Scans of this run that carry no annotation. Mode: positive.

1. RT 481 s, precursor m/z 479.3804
productMz = np.array([165.0935, 81.0711, 387.2947, 443.3576, 95.0870, 149.0984, 205.1256, 109.1028, 67.0553, 69.0710, 163.1141, 177.0937, 425.3446, 137.0980, 166.0968, 164.0860, 479.3763, 55.0553, 57.0709, 191.1093, 83.0867, 123.1187])
abundance = np.array([100, 20, 20, 14, 14, 12, 10, 10, 8, 8, 8, 8, 7, 7, 6, 6, 5, 4, 4, 4, 4, 4])

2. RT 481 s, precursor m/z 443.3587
productMz = np.array([165.0935, 149.0984, 81.0712, 443.3587, 95.0870, 109.1029, 69.0710, 205.1257, 137.0983, 163.1136, 67.0554, 179.0731, 177.0937, 123.1184, 55.0553, 191.1096, 57.0710, 189.1301, 107.0870, 119.0873, 425.3459, 83.0869])
abundance = np.array([100, 19, 18, 14, 13, 11, 9, 9, 9, 7, 7, 6, 5, 5, 5, 4, 4, 4, 4, 4, 4, 4])

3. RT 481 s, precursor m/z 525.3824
productMz = np.array([184.0761, 86.0977, 125.0017, 165.0935, 185.0797, 104.1086, 60.0818, 443.3580, 444.3623, 387.2944, 81.0711, 388.2970, 166.0969, 525.3817, 87.1010, 95.0870, 205.1257, 69.0709, 426.3509, 109.1029, 149.0983, 98.9857])
abundance = np.array([100, 30, 23, 20, 12, 10, 7, 7, 7, 6, 6, 5, 4, 4, 4, 4, 3, 3, 2, 2, 2, 2])

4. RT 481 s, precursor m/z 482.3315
productMz = np.array([104.1086, 341.3098, 86.0976, 57.0710, 71.0866, 184.0763, 125.0020, 85.1025, 60.0819, 57.0346, 95.0870, 81.0711, 109.1027, 67.0551, 83.0868, 165.0935, 97.1026, 55.0553, 69.0709, 98.9855, 62.0611, 71.0741])
abundance = np.array([100, 94, 34, 26, 21, 19, 18, 14, 11, 10, 9, 7, 5, 5, 5, 5, 5, 5, 4, 4, 4, 4])

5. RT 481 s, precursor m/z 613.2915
productMz = np.array([462.2740, 126.0239, 480.2844, 498.2957, 337.2570, 516.3060, 319.2464, 209.1355, 227.1465, 199.1515, 159.1192, 208.0668, 145.1034, 119.0874, 213.1675, 171.1194, 185.1356, 107.0870, 183.1196, 105.0714, 81.0712, 157.1035])
abundance = np.array([100, 64, 62, 43, 36, 21, 20, 18, 14, 13, 13, 13, 12, 11, 10, 9, 9, 9, 9, 8, 8, 8])

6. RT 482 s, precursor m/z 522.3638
productMz = np.array([184.0761, 104.1085, 86.0977, 522.3629, 125.0017, 60.0819, 504.3524, 71.0740, 98.9857, 69.0710])
abundance = np.array([100, 73, 46, 32, 24, 14, 6, 4, 2, 2])

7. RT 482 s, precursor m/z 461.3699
productMz = np.array([165.0935, 81.0711, 443.3584, 95.0869, 109.1028, 149.0983, 69.0709, 205.1254, 137.0982, 163.1140, 67.0553, 177.0936, 425.3473, 55.0553, 123.1186, 387.2945, 191.1097, 57.0709, 107.0872, 83.0867, 203.1096, 119.0872])
abundance = np.array([100, 20, 17, 14, 11, 11, 9, 8, 8, 8, 8, 8, 7, 6, 5, 5, 5, 5, 5, 4, 4, 4])

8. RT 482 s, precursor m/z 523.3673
productMz = np.array([184.0761, 104.1086, 86.0977, 125.0018, 523.3666, 60.0818, 185.0797, 105.1118, 71.0740, 87.1011, 505.3552, 98.9857, 55.0553, 69.0710, 504.3512])
abundance = np.array([100, 81, 47, 26, 23, 16, 12, 10, 6, 5, 4, 3, 2, 2, 2])

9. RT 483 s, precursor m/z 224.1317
productMz = np.array([113.9655, 224.1315, 159.9716, 93.0713, 141.9608, 165.0571, 131.9763, 56.9433, 97.9702, 72.9382, 121.0666, 155.9772, 79.0553, 200.9752, 91.0556, 58.0662, 90.9492, 177.9591, 60.0819, 156.9850, 119.0510, 95.0505])
abundance = np.array([100, 61, 57, 47, 39, 23, 23, 22, 19, 17, 15, 13, 12, 11, 11, 10, 7, 6, 6, 5, 4, 4])

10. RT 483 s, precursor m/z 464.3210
productMz = np.array([464.3219, 292.3045, 310.3154, 446.3098, 84.0823, 165.0935, 95.0871, 67.0554, 81.0711, 98.9857, 69.0711, 55.0554, 70.0664, 56.0506, 155.0129, 83.0870, 166.0970, 109.1031, 173.0242, 390.2835, 58.0662, 57.0711])
abundance = np.array([100, 96, 70, 38, 28, 27, 23, 22, 21, 20, 17, 15, 15, 11, 10, 10, 10, 10, 8, 8, 7, 6])

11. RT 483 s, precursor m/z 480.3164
productMz = np.array([104.1086, 86.0977, 165.0938, 339.2946, 125.0019, 184.0764, 81.0712, 69.0711, 95.0869, 166.0968, 60.0820, 98.9857, 83.0868, 55.0554, 62.0612, 181.0284, 109.1028, 71.0741, 444.3611, 67.0554, 240.1041, 97.1027])
abundance = np.array([100, 84, 82, 56, 56, 34, 23, 23, 23, 19, 17, 16, 16, 15, 15, 14, 14, 11, 11, 11, 9, 9])

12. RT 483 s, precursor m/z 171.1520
productMz = np.array([72.0456, 171.1519, 89.0723, 83.0869, 55.0553, 100.1136, 73.9902, 57.9855])
abundance = np.array([100, 96, 82, 25, 19, 7, 3, 2])

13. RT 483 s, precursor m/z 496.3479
productMz = np.array([104.1086, 184.0761, 496.3467, 86.0977, 125.0018, 60.0819, 478.3352, 71.0741, 57.0710, 165.0935, 98.9857, 71.0866, 313.2768])
abundance = np.array([100, 92, 47, 47, 26, 14, 8, 5, 5, 4, 3, 3, 2])

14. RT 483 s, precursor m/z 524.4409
productMz = np.array([184.0761, 104.1085, 86.0977, 125.0018, 60.0819, 165.0934, 443.3578, 506.3670, 71.0740, 98.9856, 387.2946, 81.0711, 95.0870, 57.0710])
abundance = np.array([100, 68, 46, 26, 14, 10, 6, 5, 4, 3, 3, 2, 2, 2])

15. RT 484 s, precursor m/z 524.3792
productMz = np.array([184.0761, 104.1086, 86.0977, 524.3784, 125.0018, 60.0819, 165.0935, 506.3676, 443.3572, 71.0740, 387.2952, 98.9857, 57.0710, 81.0711])
abundance = np.array([100, 71, 42, 33, 23, 12, 8, 6, 5, 4, 3, 3, 2, 2])

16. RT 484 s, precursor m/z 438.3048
productMz = np.array([266.2880, 438.3042, 284.2988, 420.2940, 84.0821, 155.0123, 69.0709, 57.0709, 55.0553, 56.0505, 98.9857, 364.2654, 83.0868, 58.0662, 81.0711, 97.1025, 67.0554, 57.0344, 142.0289, 70.0661, 215.8436, 74.0611])
abundance = np.array([100, 80, 55, 34, 25, 12, 10, 8, 7, 7, 7, 6, 5, 5, 5, 4, 4, 4, 3, 3, 3, 3])

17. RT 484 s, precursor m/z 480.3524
productMz = np.array([104.1085, 480.3517, 86.0977, 125.0018, 165.0935, 339.2936, 184.0760, 60.0819, 69.0709, 181.0289, 62.0612, 81.0711, 67.0553, 55.0553, 166.0970, 95.0868, 98.9858, 83.0870, 109.1028, 71.0740, 57.0709, 97.1025])
abundance = np.array([100, 97, 80, 56, 51, 44, 38, 17, 16, 14, 14, 14, 12, 12, 11, 10, 10, 10, 9, 8, 7, 7])

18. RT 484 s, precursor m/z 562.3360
productMz = np.array([104.1086, 503.2612, 86.0977, 562.3338, 60.0820, 71.0741, 184.0764])
abundance = np.array([100, 27, 26, 20, 5, 5, 4])

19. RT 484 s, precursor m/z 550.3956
productMz = np.array([184.0761, 86.0977, 125.0017, 104.1086, 60.0819, 71.0741])
abundance = np.array([100, 31, 20, 6, 5, 2])

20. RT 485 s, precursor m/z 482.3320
productMz = np.array([341.3098, 62.0611, 57.0710, 104.1085, 71.0866, 310.3150, 85.1024, 95.0870, 421.2768, 464.3219, 81.0711, 86.0978, 98.9857, 155.0128, 216.0663, 83.0867, 109.1029, 57.0346, 67.0553, 69.0710, 55.0553, 97.1024])
abundance = np.array([100, 26, 23, 15, 15, 12, 8, 7, 6, 6, 5, 5, 5, 4, 4, 4, 3, 3, 3, 3, 3, 3])

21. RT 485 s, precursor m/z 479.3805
productMz = np.array([165.0936, 81.0711, 387.2944, 95.0869, 443.3580, 109.1026, 69.0710, 205.1254, 177.0937, 67.0552, 425.3485, 163.1142, 149.0984, 137.0981, 83.0867, 55.0553, 123.1190, 119.0871, 57.0709, 203.1097, 461.3684, 137.1341])
abundance = np.array([100, 17, 17, 17, 17, 11, 11, 11, 10, 10, 9, 7, 7, 7, 7, 7, 6, 5, 5, 4, 4, 4])

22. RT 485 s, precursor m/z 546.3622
productMz = np.array([104.1086, 487.2865, 546.3613, 86.0977, 146.9840, 184.0759, 71.0866, 341.3096, 60.0819, 57.0710, 95.0870, 125.0018, 85.1025, 71.0740])
abundance = np.array([100, 36, 32, 26, 10, 10, 5, 5, 4, 4, 4, 4, 2, 2])

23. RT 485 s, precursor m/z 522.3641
productMz = np.array([104.1086, 184.0762, 86.0977, 522.3630, 125.0018, 60.0819, 504.3525, 71.0741, 69.0710, 98.9858, 55.0553])
abundance = np.array([100, 96, 55, 39, 29, 16, 7, 7, 3, 3, 2])

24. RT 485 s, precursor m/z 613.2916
productMz = np.array([462.2742, 126.0239, 480.2852, 498.2956, 337.2571, 516.3056, 209.1357, 227.1464, 199.1514, 319.2471, 208.0669, 159.1191, 157.1036, 81.0711, 145.1034, 213.1680, 183.1199, 105.0715, 107.0870, 185.1356, 93.0712, 95.0869])
abundance = np.array([100, 63, 62, 47, 34, 22, 20, 16, 14, 13, 11, 11, 11, 10, 10, 10, 9, 9, 9, 8, 8, 8])

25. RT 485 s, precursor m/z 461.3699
productMz = np.array([165.0935, 81.0711, 443.3581, 95.0870, 69.0710, 109.1028, 149.0983, 137.0982, 205.1257, 67.0554, 177.0935, 163.1143, 55.0553, 191.1096, 123.1191, 425.3472, 387.2941, 107.0871, 139.0776, 97.1028, 83.0870, 119.0874])
abundance = np.array([100, 21, 19, 15, 12, 11, 11, 9, 9, 8, 8, 8, 7, 7, 6, 6, 5, 5, 5, 5, 5, 5])

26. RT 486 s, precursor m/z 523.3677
productMz = np.array([104.1086, 184.0762, 86.0977, 125.0018, 523.3666, 60.0819, 105.1119, 185.0798, 87.1010, 71.0740, 98.9857, 505.3560, 504.3523, 55.0554])
abundance = np.array([100, 97, 50, 29, 26, 18, 12, 10, 6, 4, 4, 4, 3, 2])

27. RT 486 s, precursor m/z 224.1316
productMz = np.array([113.9655, 224.1314, 159.9716, 93.0713, 141.9608, 165.0571, 131.9764, 56.9433, 72.9382, 97.9704, 79.0554, 121.0667, 91.0556, 155.9771, 200.9756, 58.0662, 90.9489, 177.9588, 60.0818, 119.0509, 95.0507, 114.9500])
abundance = np.array([100, 74, 73, 54, 46, 27, 22, 22, 20, 19, 18, 16, 14, 13, 9, 9, 7, 7, 6, 6, 4, 4])

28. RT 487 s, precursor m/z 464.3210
productMz = np.array([292.3042, 464.3208, 310.3147, 165.0936, 446.3093, 81.0712, 84.0821, 95.0869, 67.0554, 55.0554, 69.0711, 83.0868, 166.0969, 98.9858, 155.0125, 56.0506, 109.1030, 70.0663, 57.0710, 93.0713, 79.0553, 142.0284])
abundance = np.array([100, 98, 62, 51, 46, 25, 23, 22, 22, 20, 17, 16, 15, 15, 11, 9, 9, 8, 8, 7, 7, 6])

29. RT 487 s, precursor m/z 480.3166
productMz = np.array([104.1086, 86.0977, 125.0018, 184.0761, 339.2943, 165.0935, 60.0819, 181.0286, 71.0740, 240.1033, 95.0871, 98.9856, 62.0611, 81.0711, 69.0709, 55.0553, 83.0868, 67.0553, 166.0964, 109.1026, 444.3616, 97.1027])
abundance = np.array([100, 71, 55, 37, 29, 27, 15, 13, 10, 9, 8, 8, 7, 7, 7, 6, 6, 5, 5, 5, 4, 4])

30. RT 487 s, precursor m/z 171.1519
productMz = np.array([72.0455, 89.0723, 171.1517, 55.0553, 83.0867, 100.1133, 52.9228])
abundance = np.array([100, 92, 89, 23, 22, 7, 3])

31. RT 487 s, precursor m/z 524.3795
productMz = np.array([184.0761, 104.1086, 86.0977, 524.3787, 125.0018, 60.0819, 506.3685, 71.0740, 57.0710, 165.0933, 98.9856])
abundance = np.array([100, 96, 49, 47, 26, 14, 9, 5, 3, 3, 2])

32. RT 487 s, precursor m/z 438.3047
productMz = np.array([266.2880, 438.3042, 284.2988, 420.2926, 84.0820, 155.0128, 55.0553, 98.9857, 69.0709, 83.0870, 57.0710, 56.0505, 364.2667, 58.0662, 67.0553, 97.1027, 95.0867, 198.0560, 81.0710, 98.0978, 284.3287, 142.0288])
abundance = np.array([100, 94, 58, 41, 24, 12, 11, 10, 8, 8, 8, 7, 7, 6, 6, 4, 4, 4, 4, 3, 3, 3])

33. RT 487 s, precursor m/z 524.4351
productMz = np.array([104.1086, 184.0761, 86.0977, 125.0017, 60.0819, 506.3679, 71.0740, 57.0710, 98.9857, 165.0934, 71.0866])
abundance = np.array([100, 99, 53, 30, 17, 7, 6, 4, 3, 3, 2])

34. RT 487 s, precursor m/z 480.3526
productMz = np.array([104.1085, 480.3519, 86.0977, 125.0018, 184.0761, 165.0936, 339.2942, 60.0819, 181.0288, 71.0740, 81.0710, 69.0709, 62.0611, 95.0868, 240.1031, 98.9855, 166.0968, 83.0865, 67.0554, 55.0553, 444.3613, 109.1029])
abundance = np.array([100, 94, 77, 51, 32, 23, 20, 16, 13, 11, 9, 8, 7, 6, 6, 6, 6, 5, 5, 4, 3, 3])

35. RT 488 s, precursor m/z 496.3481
productMz = np.array([104.1086, 184.0761, 496.3466, 86.0977, 125.0017, 165.0937, 60.0819, 478.3348, 57.0710, 95.0872, 71.0740, 71.0868, 384.0166, 55.0554, 109.1031, 67.0551, 66.0365, 86.8635])
abundance = np.array([100, 94, 47, 41, 20, 17, 13, 8, 6, 5, 4, 4, 3, 3, 3, 3, 2, 2])

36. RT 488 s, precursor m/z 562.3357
productMz = np.array([104.1086, 503.2611, 86.0977, 562.3342, 71.0740, 60.0819])
abundance = np.array([100, 24, 22, 20, 3, 3])

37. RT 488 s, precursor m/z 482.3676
productMz = np.array([341.3099, 104.1086, 86.0977, 57.0710, 482.3688, 62.0611, 71.0867, 184.0761, 125.0019, 310.3152, 85.1025, 60.0819, 95.0871, 98.9857, 421.2772, 57.0346, 81.0711, 155.0125, 109.1030, 69.0709, 67.0553, 83.0867])
abundance = np.array([100, 83, 27, 26, 25, 25, 18, 14, 13, 11, 11, 10, 10, 10, 7, 6, 6, 6, 5, 4, 4, 4])

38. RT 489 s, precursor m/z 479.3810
productMz = np.array([165.0935, 81.0711, 387.2940, 95.0869, 443.3585, 205.1254, 69.0713, 109.1030, 67.0555, 137.0977, 149.0984, 163.1138, 177.0937, 55.0554, 123.1187, 166.0968, 97.1026, 479.3779, 203.1098, 191.1091, 93.0714, 461.3658])
abundance = np.array([100, 28, 19, 16, 15, 12, 11, 11, 10, 10, 10, 8, 8, 7, 6, 6, 5, 5, 5, 4, 4, 4])

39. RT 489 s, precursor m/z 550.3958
productMz = np.array([184.0762, 104.1086, 86.0977, 550.3943, 125.0018, 60.0819, 532.3834, 71.0742, 98.9853])
abundance = np.array([100, 70, 43, 30, 24, 12, 6, 4, 4])

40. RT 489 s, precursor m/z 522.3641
productMz = np.array([104.1086, 184.0762, 86.0977, 522.3631, 125.0018, 60.0819, 504.3523, 71.0741, 81.0711, 55.0553, 69.0710, 98.9858])
abundance = np.array([100, 87, 46, 44, 25, 15, 8, 5, 3, 2, 2, 2])

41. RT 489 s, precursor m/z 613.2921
productMz = np.array([462.2740, 126.0239, 480.2851, 498.2951, 337.2569, 209.1356, 319.2471, 227.1471, 516.3043, 208.0669, 81.0711, 199.1514, 159.1196, 213.1675, 157.1038, 119.0875, 95.0869, 227.1830, 145.1033, 107.0872, 93.0714, 185.1357])
abundance = np.array([100, 68, 58, 45, 34, 21, 19, 16, 15, 13, 12, 12, 11, 10, 10, 10, 9, 9, 8, 7, 7, 7])

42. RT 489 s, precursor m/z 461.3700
productMz = np.array([165.0936, 81.0712, 443.3578, 95.0869, 109.1029, 149.0982, 69.0710, 205.1258, 163.1141, 137.0984, 177.0938, 67.0553, 425.3456, 123.1187, 55.0554, 387.2937, 191.1092, 83.0868, 57.0710, 119.0876, 139.0775, 93.0712])
abundance = np.array([100, 24, 17, 15, 13, 13, 10, 10, 10, 8, 8, 8, 7, 6, 6, 5, 5, 4, 4, 4, 4, 4])

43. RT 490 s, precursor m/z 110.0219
productMz = np.array([87.0054, 77.9999, 96.0109, 72.9382])
abundance = np.array([100, 15, 8, 2])

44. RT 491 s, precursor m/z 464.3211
productMz = np.array([464.3203, 292.3040, 310.3150, 446.3105, 84.0820, 165.0936, 95.0871, 67.0554, 55.0553, 81.0710, 98.9859, 69.0709, 70.0662, 390.2826, 109.1028, 155.0128, 58.0662, 56.0505, 83.0866, 166.0966, 57.0709, 173.0237])
abundance = np.array([100, 82, 60, 39, 23, 22, 19, 16, 16, 16, 12, 12, 9, 8, 8, 8, 8, 7, 7, 6, 5, 5])

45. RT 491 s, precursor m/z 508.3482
productMz = np.array([104.1086, 367.3260, 86.0978, 165.0937, 62.0612, 125.0017, 184.0764, 69.0709, 55.0554, 60.0819, 81.0711, 95.0869, 83.0868, 98.9857, 67.0555, 57.0709, 427.3633, 336.3312, 97.1026, 155.0130, 490.3373, 205.1246])
abundance = np.array([100, 45, 29, 24, 17, 17, 13, 12, 9, 9, 7, 7, 6, 6, 6, 5, 5, 5, 5, 4, 4, 3])

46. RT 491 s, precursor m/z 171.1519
productMz = np.array([72.0455, 171.1517, 89.0723, 83.0868, 55.0553, 100.1136, 80.0358, 50.0411, 63.0738])
abundance = np.array([100, 97, 94, 34, 16, 6, 4, 3, 2])

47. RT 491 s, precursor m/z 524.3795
productMz = np.array([184.0762, 104.1086, 86.0977, 524.3788, 125.0018, 60.0819, 506.3679, 71.0741, 165.0934, 443.3569, 98.9856, 57.0709])
abundance = np.array([100, 97, 49, 45, 29, 16, 9, 5, 5, 3, 3, 3])

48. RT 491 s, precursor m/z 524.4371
productMz = np.array([184.0761, 104.1086, 86.0977, 125.0018, 60.0819, 506.3683, 71.0740, 165.0935, 98.9857, 57.0710, 443.3589, 71.0866])
abundance = np.array([100, 96, 53, 32, 18, 8, 5, 4, 4, 3, 3, 2])

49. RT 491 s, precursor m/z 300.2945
productMz = np.array([62.0612, 300.2943, 57.0710, 283.2675, 71.0867, 95.0870, 282.2849, 85.1024, 81.0710, 83.0870, 67.0553])
abundance = np.array([100, 29, 15, 10, 9, 5, 4, 3, 2, 2, 2])

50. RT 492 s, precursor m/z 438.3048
productMz = np.array([266.2880, 438.3048, 284.2990, 420.2941, 84.0821, 155.0131, 57.0710, 55.0553, 98.9855, 95.0867, 364.2664, 69.0710, 81.0712, 338.1910, 97.1026, 58.0664, 83.0870, 198.0558, 144.1660, 56.0505, 221.9491, 123.1185])
abundance = np.array([100, 81, 59, 41, 25, 14, 10, 10, 8, 7, 7, 7, 6, 6, 5, 5, 5, 4, 4, 4, 4, 4])

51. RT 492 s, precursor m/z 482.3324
productMz = np.array([341.3099, 104.1086, 57.0710, 62.0612, 71.0867, 86.0977, 85.1026, 310.3130, 95.0871, 184.0766, 125.0017, 98.9856, 421.2772, 81.0710, 57.0346, 60.0820, 67.0554, 155.0126, 109.1030, 464.3211, 97.1027, 83.0867])
abundance = np.array([100, 48, 24, 22, 16, 13, 11, 10, 8, 8, 8, 8, 7, 7, 6, 5, 5, 4, 4, 4, 4, 4])

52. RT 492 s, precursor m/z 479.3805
productMz = np.array([165.0936, 81.0710, 443.3571, 387.2940, 95.0871, 69.0708, 109.1029, 149.0985, 137.0980, 67.0553, 205.1255, 55.0554, 163.1137, 461.3701, 177.0935, 123.1189, 164.0852, 425.3475, 57.0711, 93.0713, 121.0671, 338.6512])
abundance = np.array([100, 21, 16, 16, 12, 10, 9, 9, 9, 8, 8, 7, 7, 7, 6, 5, 5, 5, 5, 4, 4, 3])

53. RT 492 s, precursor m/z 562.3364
productMz = np.array([104.1086, 503.2613, 86.0977, 562.3337, 162.9582, 348.8805, 99.8742, 102.0395, 279.7350, 471.7080, 105.1108, 71.0741])
abundance = np.array([100, 32, 28, 23, 4, 3, 2, 2, 2, 2, 2, 2])

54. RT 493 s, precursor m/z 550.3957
productMz = np.array([104.1086, 184.0762, 86.0977, 550.3947, 125.0018, 60.0819, 532.3839, 71.0741, 98.9857, 69.0711, 55.0554])
abundance = np.array([100, 99, 52, 50, 29, 17, 8, 6, 4, 3, 2])

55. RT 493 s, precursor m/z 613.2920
productMz = np.array([462.2741, 126.0239, 480.2849, 498.2959, 337.2570, 209.1356, 319.2474, 516.3071, 159.1194, 227.1471, 208.0670, 213.1672, 199.1519, 157.1037, 81.0710, 145.1033, 171.1194, 105.0715, 133.1032, 131.0877, 107.0871, 185.1355])
abundance = np.array([100, 63, 59, 47, 33, 28, 18, 16, 16, 16, 15, 13, 11, 11, 10, 10, 10, 10, 9, 9, 9, 8])

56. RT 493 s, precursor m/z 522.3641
productMz = np.array([104.1086, 184.0762, 86.0978, 522.3630, 125.0016, 60.0819, 504.3511, 71.0741, 69.0709, 95.0872, 459.3554, 81.0711, 165.0936, 55.0553, 83.0866, 107.0874, 157.1604, 98.9854, 352.8698, 109.1029, 264.0882, 118.9088])
abundance = np.array([100, 94, 58, 42, 26, 14, 7, 6, 5, 5, 5, 4, 4, 4, 3, 2, 2, 2, 2, 2, 2, 2])

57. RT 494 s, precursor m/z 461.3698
productMz = np.array([165.0936, 81.0711, 95.0869, 443.3578, 205.1253, 149.0982, 177.0938, 109.1029, 137.0984, 69.0710, 67.0553, 163.1143, 425.3479, 191.1097, 55.0553, 119.0872, 123.1187, 83.0868, 107.0872, 387.2955, 203.1098, 57.0709])
abundance = np.array([100, 21, 17, 17, 11, 10, 10, 10, 10, 9, 9, 8, 7, 7, 6, 6, 5, 5, 5, 4, 4, 4])

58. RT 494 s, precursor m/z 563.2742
productMz = np.array([563.2734, 504.2604, 104.1085, 445.2453, 431.2293, 489.2351, 503.2547, 430.2219, 429.2130, 86.0978, 415.1981, 444.2363, 459.2622, 416.2060, 490.2444, 545.2609, 105.1119, 401.1829, 443.2296, 463.8594, 334.8100, 269.0168])
abundance = np.array([100, 14, 12, 9, 8, 6, 6, 6, 3, 3, 3, 2, 2, 1, 1, 1, 1, 1, 1, 1, 1, 1])

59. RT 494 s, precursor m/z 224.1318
productMz = np.array([113.9655, 224.1315, 159.9716, 93.0713, 141.9608, 165.0570, 131.9764, 56.9433, 72.9382, 97.9703, 121.0667, 91.0555, 200.9752, 155.9771, 79.0554, 58.0662, 177.9593, 182.9877, 60.0819, 119.0510, 90.9489, 114.9500])
abundance = np.array([100, 82, 80, 49, 48, 29, 26, 24, 22, 21, 21, 15, 15, 14, 12, 12, 10, 6, 6, 6, 6, 4])

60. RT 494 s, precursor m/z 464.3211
productMz = np.array([464.3203, 292.3041, 310.3149, 446.3095, 84.0821, 165.0934, 81.0711, 67.0553, 69.0710, 55.0553, 95.0870, 98.9855, 390.2822, 83.0867, 70.0661, 155.0123, 109.1027, 56.0504, 93.0713, 173.0238, 58.0662, 82.0662])
abundance = np.array([100, 78, 62, 43, 19, 15, 15, 14, 13, 12, 12, 11, 9, 8, 8, 8, 7, 6, 6, 6, 5, 5])

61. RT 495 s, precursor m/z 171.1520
productMz = np.array([171.1518, 72.0455, 89.0722, 83.0868, 55.0553, 100.1137, 85.0661, 60.9033])
abundance = np.array([100, 89, 82, 23, 18, 6, 3, 3])

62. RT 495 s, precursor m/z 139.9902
productMz = np.array([58.0663, 116.9737, 83.0617, 70.0662, 69.0710, 57.9359, 55.0303, 72.0817, 97.0777, 104.8702])
abundance = np.array([100, 78, 31, 21, 20, 18, 16, 10, 6, 6])

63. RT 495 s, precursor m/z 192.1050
productMz = np.array([146.0987, 120.0828, 192.1049, 105.0715, 103.0559, 118.0667, 129.0718, 91.0555, 107.0510, 131.0750, 131.0513, 79.0555, 119.0503, 128.0641, 164.1105])
abundance = np.array([100, 25, 20, 18, 12, 9, 8, 6, 4, 4, 3, 3, 2, 2, 2])

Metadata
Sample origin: Mus musculus
Mass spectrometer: Q Exactive
Study: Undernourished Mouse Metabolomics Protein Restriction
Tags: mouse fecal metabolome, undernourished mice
